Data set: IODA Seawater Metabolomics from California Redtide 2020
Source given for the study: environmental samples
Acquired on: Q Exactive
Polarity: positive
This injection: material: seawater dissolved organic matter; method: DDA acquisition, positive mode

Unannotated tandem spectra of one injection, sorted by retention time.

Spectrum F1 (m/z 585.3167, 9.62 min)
255.120|3 283.115|22 317.209|6 487.340|3 531.330|5 549.340|100 585.316|69

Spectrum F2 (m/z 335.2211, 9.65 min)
79.055|10 81.070|19 93.070|15 95.086|19 107.086|20 109.065|16 109.102|10 119.086|13
121.101|14 123.081|10 133.101|12 135.080|12 135.117|19 137.096|15 149.096|17 163.075|31
165.091|23 175.112|12 261.185|100 299.201|10 317.211|42 335.220|55

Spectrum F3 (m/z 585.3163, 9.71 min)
255.120|3 283.115|19 317.209|5 487.339|3 531.330|4 549.340|100 585.316|79

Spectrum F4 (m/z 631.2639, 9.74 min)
93.070|2 95.086|3 109.102|2 255.121|3 283.115|14 317.207|4 487.340|3 531.327|5
549.340|100 551.347|7 631.262|23

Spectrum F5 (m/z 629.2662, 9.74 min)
93.070|2 95.086|2 107.086|2 121.101|2 149.096|2 255.120|3 283.115|14 317.208|4
487.339|3 531.326|3 549.340|100 629.263|22

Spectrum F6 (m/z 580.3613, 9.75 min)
81.071|47 95.086|73 105.070|47 109.102|67 119.086|100 133.101|62 143.085|49 147.081|67
161.096|47 165.091|58 183.102|65 189.091|61 189.164|58 201.068|94 207.102|49 207.174|60
243.078|45 243.122|55 261.090|53 279.099|91 395.258|46 413.269|48

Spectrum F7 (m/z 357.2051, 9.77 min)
79.055|13 81.071|17 91.055|11 93.070|18 95.050|11 95.086|21 103.076|19 104.079|9
105.070|17 107.086|16 109.065|13 109.102|11 119.086|16 121.101|13 131.085|13 133.101|14
135.080|9 143.085|10 145.101|17 151.076|11 339.194|14 357.202|100

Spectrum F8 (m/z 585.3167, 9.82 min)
255.120|3 283.115|18 317.209|5 487.340|3 531.329|5 549.340|100 585.316|84

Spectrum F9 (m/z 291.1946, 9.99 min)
81.070|35 91.055|30 93.070|29 95.086|32 105.070|24 107.086|33 109.065|27 109.102|30
119.086|29 121.101|29 135.081|20 137.060|25 149.096|25 151.075|43 157.101|21 172.169|27
173.173|32 175.112|21 191.143|33 231.138|100 273.185|29 291.194|89

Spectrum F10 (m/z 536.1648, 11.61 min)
91.058|13 149.045|17 167.055|28 221.084|3 223.063|4 225.043|5 239.095|8 281.051|13
283.030|7 299.062|100 344.976|15 359.028|7 415.036|11 503.111|3

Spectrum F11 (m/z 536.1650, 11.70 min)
91.058|13 149.045|17 167.055|26 221.084|3 223.064|4 225.043|4 239.095|8 281.051|12
283.030|7 299.062|100 344.977|16 359.029|7 415.037|12 503.106|3

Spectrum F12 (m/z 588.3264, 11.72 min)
86.007|44 95.086|3 102.001|30 104.107|4 182.155|3 198.131|31 214.126|100 217.122|16
249.014|3 285.031|3 319.018|12 319.092|8 355.111|4 389.097|18 397.368|3 407.180|3
425.362|3 459.175|48 588.326|4

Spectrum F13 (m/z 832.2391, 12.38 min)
91.058|67 149.045|18 167.056|38 221.085|23 225.043|25 239.095|46 268.978|11 281.052|14
283.030|7 285.010|48 285.850|5 299.062|97 303.021|7 344.976|16 355.070|100 359.028|33
373.081|16 403.669|5 415.034|14 418.996|15 781.419|5 808.911|6

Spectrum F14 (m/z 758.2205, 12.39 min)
91.058|26 104.107|3 149.045|21 165.828|3 167.056|27 221.084|9 225.043|16 227.021|3
239.095|28 281.051|17 285.011|10 299.062|100 324.985|4 341.019|4 342.997|5 344.977|15
355.070|12 359.029|35 415.035|10 429.089|8 477.347|3 536.026|3

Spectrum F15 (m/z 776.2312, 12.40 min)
91.058|74 149.045|20 167.055|27 223.063|40 225.043|30 227.022|6 239.095|12 266.999|5
268.978|21 281.051|14 283.031|7 285.010|59 297.082|11 299.062|100 303.020|12 341.016|6
342.998|7 355.070|92 359.028|65 371.101|26 373.082|15 429.088|26

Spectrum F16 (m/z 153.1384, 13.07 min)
79.997|6 84.012|5 88.005|7 89.002|100 98.008|35 100.015|13 101.011|23 102.022|22
107.001|13 111.969|14 112.007|6 112.018|24 115.964|5 117.960|53 118.967|6 120.033|4
129.979|4 130.017|41 135.970|24 140.975|13 148.027|3 153.139|37

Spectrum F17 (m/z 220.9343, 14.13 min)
82.946|2 90.977|100 93.070|3 105.070|4 107.086|2 119.086|3 133.101|4 137.060|2
137.107|3 147.081|3 147.117|2 161.096|8 161.108|5 165.055|3 175.112|5 179.118|4
203.108|4

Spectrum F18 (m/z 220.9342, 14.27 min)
82.946|3 90.977|100 93.070|2 105.070|3 119.086|3 121.065|2 133.065|2 133.101|4
137.060|3 137.097|2 137.107|4 147.080|3 161.096|10 161.108|6 161.133|2 163.075|3
165.055|3 175.112|5 179.118|4 189.092|2 203.106|3 203.143|2
